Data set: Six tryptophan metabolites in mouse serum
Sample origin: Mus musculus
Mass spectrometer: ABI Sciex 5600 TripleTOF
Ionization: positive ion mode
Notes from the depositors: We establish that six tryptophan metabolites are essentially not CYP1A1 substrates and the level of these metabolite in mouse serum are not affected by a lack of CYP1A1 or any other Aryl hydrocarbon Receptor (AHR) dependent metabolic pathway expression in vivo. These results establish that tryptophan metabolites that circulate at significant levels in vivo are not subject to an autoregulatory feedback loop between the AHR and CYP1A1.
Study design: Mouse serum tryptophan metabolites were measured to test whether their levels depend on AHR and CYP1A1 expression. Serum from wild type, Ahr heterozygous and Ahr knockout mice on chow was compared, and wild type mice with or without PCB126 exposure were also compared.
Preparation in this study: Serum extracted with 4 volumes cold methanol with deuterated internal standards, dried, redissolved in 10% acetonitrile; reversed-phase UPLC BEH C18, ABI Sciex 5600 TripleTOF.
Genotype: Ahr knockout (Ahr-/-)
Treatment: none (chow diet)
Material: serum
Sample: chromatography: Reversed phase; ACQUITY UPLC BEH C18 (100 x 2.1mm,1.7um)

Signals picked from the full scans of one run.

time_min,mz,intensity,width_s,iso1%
3.93,270.9583,1.0e2,10,-
3.93,255.0567,1.0e2,28,-
3.93,134.0806,6.3e1,26,-
3.93,267.1320,5.2e1,16,-
3.93,161.9697,4.5e1,18,-
3.93,102.0909,4.2e1,28,-
3.93,274.0940,4.2e1,18,-
3.97,304.1504,9.9e2,8,15
3.97,166.0858,3.0e2,10,-
3.97,326.1322,1.1e2,13,-
3.97,820.8687,1.0e2,10,-
3.97,315.1539,7.2e1,21,-
3.97,327.0758,4.6e1,18,-
4.02,136.0748,3.8e2,13,-
4.02,122.9633,3.3e2,155,-
4.02,195.1013,1.9e2,18,-
4.02,279.1564,8.9e1,21,-
4.06,213.1134,4.1e2,13,-
4.06,230.1387,3.0e2,8,-
4.06,197.0785,1.1e2,21,-
4.06,77.3429,4.3e1,26,-
4.06,171.9921,4.1e1,16,-
4.10,239.0887,1.0e3,10,-
4.10,199.0957,8.0e2,10,-
4.10,164.9202,1.4e2,28,-
4.10,142.9385,1.3e2,31,-
4.10,167.0690,8.6e1,21,-
4.10,171.0999,7.8e1,26,-
4.10,270.8889,6.9e1,28,-
4.10,241.1014,6.8e1,26,-
4.10,145.0494,5.9e1,21,-
4.10,121.0637,5.4e1,31,-
4.10,277.1183,5.2e1,16,-
4.15,417.2159,1.1e3,8,-
4.15,521.0196,8.7e2,8,-
4.15,417.0166,8.6e2,8,-
4.15,114.0911,4.1e2,8,-
4.15,130.0523,1.2e2,26,-
4.15,315.1335,1.2e2,21,-
4.15,275.1622,1.2e2,18,-
4.15,131.9681,1.2e2,52,-
4.15,195.1174,1.1e2,8,-
4.15,210.9215,1.1e2,49,-
4.15,215.0161,1.0e2,13,-
4.15,613.1599,9.9e1,28,-
4.15,129.0532,8.3e1,23,-
4.15,202.9507,8.0e1,34,-
4.15,359.1996,7.5e1,21,-
4.15,154.9666,7.5e1,26,-
4.15,172.9566,7.5e1,23,-
4.15,301.1402,7.0e1,21,-
4.15,356.2775,5.0e1,21,-
4.19,157.0830,3.6e2,10,-
4.19,308.0869,9.5e1,23,-
4.19,371.3150,6.4e1,21,-
4.23,318.1657,2.8e2,28,-
4.23,225.0718,2.7e2,18,-
4.23,416.2116,1.8e2,10,-
4.23,194.1159,9.6e1,18,-
4.23,233.9813,8.1e1,23,-
4.28,149.0746,4.9e2,13,-
4.28,194.0744,3.4e2,13,-
4.28,181.0832,3.2e2,10,-
4.28,190.0491,2.6e2,10,-
4.28,183.1134,5.5e1,16,-
4.32,141.0904,8.7e2,16,-
4.32,245.0992,5.2e2,16,-
4.32,321.1509,3.9e2,10,-
4.32,286.1395,1.1e2,26,-
4.36,114.0908,4.8e2,10,-
4.36,393.2943,1.1e2,44,-
4.36,230.0982,6.8e1,23,-
4.36,113.0598,6.7e1,36,-
4.40,137.0591,9.6e2,18,-
4.40,341.0944,1.5e2,52,-
4.40,371.0999,1.2e2,73,-
4.40,72.9369,1.1e2,153,-
4.40,177.9480,9.8e1,111,-
4.40,156.0417,4.6e1,26,-
4.45,201.1092,5.9e2,10,-
4.49,291.1397,3.7e2,10,-
4.49,308.0866,2.1e2,10,-
4.49,183.0990,1.8e2,18,-
4.49,126.9617,1.2e2,23,-
4.49,197.0781,1.1e2,21,-
4.49,155.1061,1.1e2,26,-
4.49,310.1118,6.1e1,13,-
4.53,317.1107,1.2e3,13,-
4.53,218.9692,2.0e2,23,-
4.53,346.1324,1.2e2,23,-
4.53,253.9784,5.1e1,13,-
4.58,211.0945,7.0e2,10,-
4.58,153.0912,3.7e2,13,-
4.58,115.9633,8.2e1,26,-
4.62,173.0801,1.0e3,10,-
4.62,134.0595,6.6e2,8,-
4.62,273.1308,2.6e2,10,-
4.66,145.9285,1.0e2,114,-
4.66,182.9610,9.2e1,88,-
4.66,171.9922,6.3e1,13,-
